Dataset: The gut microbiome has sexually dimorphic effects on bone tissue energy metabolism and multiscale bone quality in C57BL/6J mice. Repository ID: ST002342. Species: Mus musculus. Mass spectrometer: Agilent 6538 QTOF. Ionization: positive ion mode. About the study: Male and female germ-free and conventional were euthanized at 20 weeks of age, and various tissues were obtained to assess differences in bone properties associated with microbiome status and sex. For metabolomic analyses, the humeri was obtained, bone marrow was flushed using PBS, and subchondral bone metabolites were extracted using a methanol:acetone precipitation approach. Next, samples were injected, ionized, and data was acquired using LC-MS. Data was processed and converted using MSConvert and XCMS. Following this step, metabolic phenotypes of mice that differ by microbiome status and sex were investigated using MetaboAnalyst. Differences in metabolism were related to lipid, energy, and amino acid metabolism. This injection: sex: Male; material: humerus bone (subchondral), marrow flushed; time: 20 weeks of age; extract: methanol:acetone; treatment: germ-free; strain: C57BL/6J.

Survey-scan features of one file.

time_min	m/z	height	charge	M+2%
0.19	294.932	1.4e4	-	-
0.19	212.140	8.4e3	-	-
0.19	261.128	7.4e3	-	-
0.21	100.109	2.7e4	-	-
0.24	150.123	2.0e4	-	-
0.24	138.097	8.5e3	-	-
0.24	137.110	8.4e3	-	-
0.24	148.110	8.4e3	-	-
0.26	162.123	1.0e4	-	-
0.28	162.992	9.8e3	-	-
0.46	158.959	2.0e4	-	-
0.51	135.001	8.7e3	-	-
0.51	132.984	7.2e3	-	-
0.67	162.996	8.2e3	-	-
0.69	261.128	8.6e3	-	-
0.74	295.087	7.2e3	-	-
0.83	553.251	3.7e4	1	-
0.83	708.504	8.7e3	-	-
0.85	659.281	3.8e4	1	-
0.85	682.358	2.4e4	1	-
0.85	576.326	1.5e4	-	-
0.85	425.281	1.3e4	-	-
0.85	710.384	9.7e3	-	-
0.87	419.179	2.9e4	-	-
0.87	442.252	1.6e4	-	-
0.87	433.251	1.6e4	-	-
0.89	521.299	8.3e4	-	-
0.92	637.383	9.8e3	-	-
0.99	460.262	1.2e6	1	-
1.01	625.385	3.2e6	1	-
1.01	604.438	2.7e6	1	8
1.01	648.459	2.4e6	1	8
1.01	560.407	2.2e6	1	6
1.01	537.333	1.7e6	1	5
1.01	576.401	1.4e6	1	7
1.01	516.380	1.1e6	1	-
1.01	493.306	1.0e6	1	-
1.01	582.361	8.7e5	1	-
1.01	415.208	8.3e5	1	-
1.01	851.391	7.8e5	1	15
1.01	532.379	6.4e5	1	-
1.01	449.279	3.5e5	1	-
1.01	119.082	2.2e5	-	-
1.01	488.352	1.9e5	1	-
1.01	473.359	1.6e5	-	-
1.01	230.245	1.4e5	-	-
1.01	597.336	1.3e5	-	-
1.01	662.473	1.2e5	-	-
1.01	405.255	1.1e5	-	-
1.01	634.445	1.0e5	-	-
1.01	103.952	7.7e4	-	-
1.01	553.308	5.4e4	-	-
1.03	620.428	2.0e6	1	7
1.03	437.190	1.4e6	1	5
1.03	124.086	4.8e5	-	-
1.03	245.133	4.1e5	-	-
1.03	641.358	1.8e5	-	-
1.03	472.353	1.8e5	-	-
1.03	312.230	1.4e5	-	-
1.03	676.493	1.1e5	-	-
1.03	706.497	6.5e4	-	-
1.03	632.467	6.3e4	-	-
1.05	669.410	2.2e6	1	8
1.05	664.453	1.7e6	1	9
1.05	289.155	4.6e5	-	-
1.05	488.298	1.4e5	1	-
1.05	136.110	1.3e5	-	-
1.05	678.475	1.1e5	-	-
1.05	588.436	3.8e4	-	-
1.08	122.095	4.2e5	-	-
1.08	685.386	2.2e5	1	-
1.08	720.515	1.4e5	-	-
1.08	453.164	8.3e4	-	-
1.12	102.127	3.4e5	-	-
1.12	727.449	8.1e4	1	-
1.12	722.495	8.0e4	-	-
1.14	713.437	9.6e5	1	9
1.14	708.476	9.2e5	1	10
1.14	729.410	1.8e5	1	-
1.14	764.539	5.3e4	-	-
1.17	574.424	2.3e4	-	-
1.19	628.336	7.8e4	1	-
1.24	766.521	3.9e4	-	-
1.24	243.117	3.5e4	-	-
1.26	794.551	5.7e4	1	-
1.26	618.446	5.3e4	1	-
1.28	604.438	1.5e6	1	8
1.30	780.536	8.6e5	1	9
1.33	648.459	2.7e6	1	8
1.33	662.473	1.2e5	1	-
1.33	356.256	8.9e4	1	-
1.33	634.445	2.8e4	-	-
1.33	267.056	2.7e4	-	-
1.35	192.155	5.9e5	1	-
1.35	174.143	2.8e5	-	-
1.35	156.135	4.4e4	-	-
1.35	116.106	3.0e4	-	-
1.35	134.113	2.8e4	-	-
1.35	275.107	2.6e4	-	-
1.35	400.250	2.4e4	-	-
1.35	444.272	2.4e4	-	-
1.35	474.252	2.2e4	-	-
1.35	262.196	1.8e4	-	-
1.37	321.123	7.4e4	-	-
1.37	175.150	3.3e4	-	-
1.39	692.488	2.1e6	1	9
1.39	706.506	1.2e5	1	-
1.39	838.583	5.3e4	1	-
1.39	678.475	3.7e4	-	-
1.39	319.132	3.5e4	-	-
1.42	669.410	6.4e5	1	8
1.42	824.562	4.6e5	1	13
1.42	685.386	1.4e5	1	-
1.42	342.244	2.0e4	-	-
1.44	333.182	2.8e4	-	-
1.44	488.298	2.1e4	-	-
1.46	629.339	2.2e4	-	-
1.48	214.136	2.4e5	1	-
1.48	289.036	5.1e4	-	-
1.51	736.510	1.2e6	1	10
1.51	750.525	8.9e4	1	-
1.51	727.449	5.0e4	1	-
1.51	722.495	4.7e4	1	-
1.51	174.010	3.6e4	-	-
1.53	713.437	8.0e5	1	10
1.53	708.485	6.3e5	1	11
1.53	729.410	1.6e5	1	16
1.53	882.602	1.5e4	-	-
1.55	195.117	2.1e4	-	-
1.55	319.169	1.9e4	-	-
1.58	386.230	1.2e4	-	-
1.60	854.571	8.8e3	-	-
1.62	861.487	2.8e4	1	-
1.64	840.558	7.3e4	1	16
1.64	771.478	6.1e4	1	-
1.64	766.521	3.6e4	1	-
1.67	773.440	1.1e5	1	17
1.67	173.076	4.2e4	-	-
1.67	787.450	1.2e4	-	-
1.67	783.551	1.2e4	-	-
1.69	757.458	8.2e5	1	11
1.69	752.509	4.3e5	1	11
1.71	825.451	8.7e3	-	-
1.71	363.189	8.0e3	-	-
1.73	257.097	1.2e4	-	-
1.73	537.333	7.8e3	-	-
1.76	435.215	9.0e3	-	-
1.80	217.103	9.7e5	1	1
1.83	810.551	2.1e4	1	-
1.83	509.252	9.3e3	-	-
1.85	796.533	2.2e5	1	12
1.85	815.500	5.5e4	1	-
1.87	801.487	6.6e5	1	12
1.87	817.457	4.9e4	1	20
1.87	869.477	8.2e3	-	-
1.89	884.587	2.9e4	1	-
1.89	363.155	2.1e4	-	-
1.89	905.510	8.1e3	-	-
1.94	912.616	3.9e4	1	-
1.94	203.011	3.0e4	-	-
1.94	175.021	1.2e4	-	-
1.94	430.259	8.4e3	-	-
1.96	197.001	2.0e5	1	-
1.96	123.054	9.3e4	-	-
1.96	284.203	8.6e4	1	-
1.96	239.142	7.8e4	-	-
1.96	240.149	1.2e4	-	-
1.96	429.163	9.3e3	-	-
1.96	243.079	8.3e3	-	-
1.96	479.241	7.9e3	-	-
1.96	399.006	7.3e3	-	-
1.98	133.084	1.1e4	-	-
2.01	868.586	1.1e5	1	17
2.01	392.999	1.1e4	-	-
2.01	553.275	1.0e4	-	-
2.01	883.605	7.7e3	-	-
2.03	859.529	5.6e4	1	-
2.03	841.556	3.4e4	-	-
2.03	407.182	3.0e4	-	-
2.05	845.516	5.5e5	1	12
2.05	434.250	5.5e4	2	-
2.05	414.981	1.6e4	-	-
2.05	261.409	1.0e4	-	-
2.05	136.013	8.7e3	-	-
2.08	398.985	8.3e3	-	-
2.10	261.128	2.5e6	1	2
2.10	153.039	5.4e4	-	-
2.10	354.958	1.7e4	-	-
2.10	797.515	9.5e3	-	-
2.10	261.437	9.1e3	-	-
2.10	597.302	8.3e3	-	-
2.12	218.982	8.0e4	-	-
2.12	110.031	2.3e4	-	-
2.12	301.122	8.2e3	-	-
2.14	286.971	1.8e4	-	-
2.14	479.317	1.3e4	-	-
2.14	928.608	7.9e3	-	-
2.17	123.154	8.9e3	-	-
2.17	265.059	7.7e3	-	-
2.19	135.001	4.1e4	-	-
2.19	328.230	4.0e4	1	-
2.19	903.555	3.7e4	1	20
2.19	270.975	1.9e4	-	-
2.19	340.355	1.4e4	-	-
2.19	473.193	1.1e4	-	-
2.21	306.158	1.8e5	-	-
2.21	463.274	2.5e4	2	-
2.21	451.212	2.3e4	-	-
2.21	283.172	2.2e4	-	-
2.21	284.290	1.3e4	-	-
2.21	453.786	1.0e4	-	-
2.21	324.241	8.1e3	-	-
2.23	889.538	3.3e5	1	14
2.23	456.264	1.6e5	2	-
2.23	203.051	3.3e4	-	-
2.23	104.990	2.4e4	-	-
2.23	312.322	1.0e4	-	-
2.23	345.145	9.3e3	-	-
2.26	258.275	2.4e4	-	-
2.26	517.218	8.2e3	-	-
2.28	305.154	1.4e6	-	-
2.28	307.156	3.2e4	-	-
2.28	371.943	1.0e4	-	-
2.28	841.539	9.2e3	-	-
2.30	233.061	1.5e4	-	-
2.32	230.245	6.9e4	1	-
2.32	104.190	2.0e4	-	-
2.32	110.031	1.2e4	-	-
2.35	259.086	1.3e4	-	-
2.39	372.252	4.3e4	1	-
2.39	977.594	3.4e4	1	22
2.39	485.282	3.4e4	2	-
2.39	351.180	2.9e4	-	-
2.39	947.577	2.2e4	1	-
2.39	327.197	1.9e4	-	-
2.39	495.231	1.7e4	-	-
2.39	344.222	1.1e4	-	-
2.42	349.176	1.1e6	-	-
2.42	478.275	1.9e5	2	-
2.42	933.562	1.3e5	1	16
2.42	102.088	8.3e4	-	-
2.42	475.799	1.7e4	-	-
2.42	928.606	7.6e3	-	-
2.44	350.184	1.6e5	-	-
2.44	120.101	5.5e4	-	-
2.44	106.108	8.6e3	-	-
2.46	212.140	1.2e4	-	-
2.46	454.276	1.1e4	-	-
2.46	464.885	9.0e3	-	-
2.48	107.965	8.7e4	-	-
2.48	243.936	4.6e4	-	-
2.48	260.925	1.1e4	-	-
2.48	345.902	7.9e3	-	-
2.48	549.861	7.9e3	-	-
2.51	365.153	3.4e4	-	-
2.51	175.952	9.4e3	-	-
2.51	396.904	8.6e3	-	-
2.51	481.879	8.3e3	-	-
2.51	413.891	7.7e3	-	-
2.53	123.088	6.0e5	-	-
2.53	104.264	9.6e3	-	-
2.53	532.877	7.3e3	-	-
2.57	507.300	3.4e4	2	-
2.57	162.109	1.4e4	-	-
2.60	212.997	1.1e4	-	-
2.60	539.262	8.9e3	-	-
2.60	106.112	8.6e3	-	-
2.62	500.290	1.6e5	2	-
2.62	522.300	7.0e4	2	-
2.62	226.948	6.0e4	-	-
2.62	416.278	2.5e4	-	-
2.62	497.812	2.3e4	2	-
2.62	158.959	1.7e4	-	-
2.62	234.976	1.7e4	-	-
2.62	104.246	1.2e4	-	-
2.62	447.894	8.9e3	-	-
2.64	508.280	3.5e4	2	-
2.64	371.226	1.7e4	-	-
2.64	476.292	1.5e4	2	-
2.64	104.239	1.2e4	-	-
2.64	993.567	1.1e4	-	-
2.64	226.152	9.4e3	-	-
2.67	371.219	1.5e4	-	-
2.69	104.104	3.1e6	1	-
2.69	393.206	9.7e5	1	3
2.69	388.249	3.0e4	1	-
2.71	409.178	2.2e5	1	10
2.71	202.987	8.6e4	-	-
2.71	316.980	2.5e4	-	-
2.71	250.196	8.7e3	-	-
2.73	181.007	2.1e5	1	-
2.73	407.014	1.5e4	-	-
2.73	449.021	1.0e4	-	-
2.76	110.031	3.0e4	-	-
2.76	257.069	1.6e4	-	-
2.78	529.310	2.1e4	2	-
2.78	537.301	1.2e4	2	-
2.80	398.020	8.4e3	-	-
2.80	1021.617	7.9e3	-	-
2.82	110.034	3.7e4	-	-
2.82	119.032	3.5e4	-	-
2.82	519.823	1.9e4	2	-
2.82	140.103	1.4e4	-	-
2.82	583.285	7.9e3	-	-
2.82	471.069	7.6e3	-	-
2.85	137.045	7.0e5	-	-
2.85	291.068	1.1e5	-	-
2.85	159.025	1.1e5	1	-
2.85	313.048	6.8e4	1	-
2.85	530.287	5.5e4	2	-
2.85	138.044	4.7e4	1	-
2.85	196.982	4.3e4	-	-
2.85	307.041	2.1e4	-	-
2.85	538.277	1.4e4	2	-
2.85	292.066	1.2e4	-	-
2.85	427.105	1.0e4	-	-
2.85	1037.588	7.7e3	-	-
2.87	329.018	2.2e4	-	-
2.87	486.264	7.3e3	-	-
2.89	437.227	8.4e5	1	4
2.89	152.115	1.4e4	-	-
2.89	498.301	1.3e4	-	-
2.92	453.201	5.9e5	1	10
2.92	432.274	7.0e4	1	-
2.92	415.250	1.7e4	-	-
2.92	460.307	1.6e4	-	-
2.92	506.290	9.6e3	-	-
2.94	218.962	2.1e4	-	-
2.94	212.951	1.3e4	-	-
2.98	138.101	1.1e5	1	-
2.98	166.133	1.1e4	-	-
2.98	319.132	1.1e4	-	-
2.98	551.322	1.1e4	2	-
3.01	124.086	8.6e5	1	-
3.01	453.164	1.2e4	-	-
3.01	559.312	1.2e4	-	-
3.01	477.226	7.6e3	-	-
3.03	291.139	1.1e4	-	-
3.03	192.213	7.4e3	-	-
3.03	549.828	7.4e3	-	-
3.05	552.302	4.2e4	2	-
3.05	544.313	3.3e4	2	-
3.05	560.292	1.7e4	2	-
3.07	205.063	1.4e5	-	-
3.07	476.299	5.2e4	1	-
3.07	363.155	3.9e4	-	-
3.07	244.072	1.8e4	-	-
3.07	371.159	1.6e4	-	-
3.07	357.143	1.6e4	-	-
3.07	379.134	1.1e4	-	-
3.10	504.328	1.7e4	-	-
3.10	206.070	9.7e3	-	-
3.10	104.190	8.0e3	-	-
3.12	481.253	7.3e5	1	4
3.12	227.048	5.9e4	-	-
3.12	528.302	1.1e4	2	-
3.12	295.033	9.5e3	-	-
3.12	234.976	7.8e3	-	-
3.14	497.230	5.8e5	1	11
3.14	549.241	1.3e4	-	-
3.16	291.068	3.0e4	-	-
3.19	135.001	7.8e3	-	-
3.21	244.078	1.5e4	-	-
3.23	522.300	3.3e4	2	-
3.23	530.791	1.8e4	2	-
3.23	538.277	8.6e3	-	-
3.23	521.252	8.5e3	-	-
3.23	581.321	8.2e3	2	-
3.28	574.315	2.5e4	2	-
3.28	566.325	1.8e4	2	-
3.28	552.801	1.5e4	-	-
3.28	582.302	1.4e4	2	-
3.28	156.100	1.3e4	-	-
3.30	407.182	4.4e4	1	-
3.30	243.019	9.0e3	-	-
3.32	542.327	1.7e4	2	-
3.32	550.318	1.2e4	2	-
3.32	329.024	9.9e3	-	-
3.35	520.323	2.5e4	1	-
3.35	423.154	2.0e4	-	-
3.35	548.353	1.4e4	-	-
3.37	541.259	4.7e5	1	11
3.37	525.285	4.7e5	-	-
3.37	526.282	1.2e5	1	-
3.37	593.272	2.0e4	1	-
3.37	609.244	8.7e3	-	-
3.41	544.313	3.5e4	2	-
3.41	158.959	1.1e4	-	-
3.44	103.952	1.4e5	-	-
3.44	105.951	6.2e4	-	-
3.44	552.302	3.5e4	2	-
3.44	628.389	7.9e3	-	-
3.44	560.794	7.6e3	-	-
3.46	152.055	1.3e4	-	-
3.48	242.922	2.6e4	-	-
3.48	574.315	2.5e4	2	-
3.48	134.093	1.5e4	-	-
3.48	565.275	1.0e4	-	-
3.48	581.254	8.6e3	-	-
3.48	306.078	7.3e3	-	-
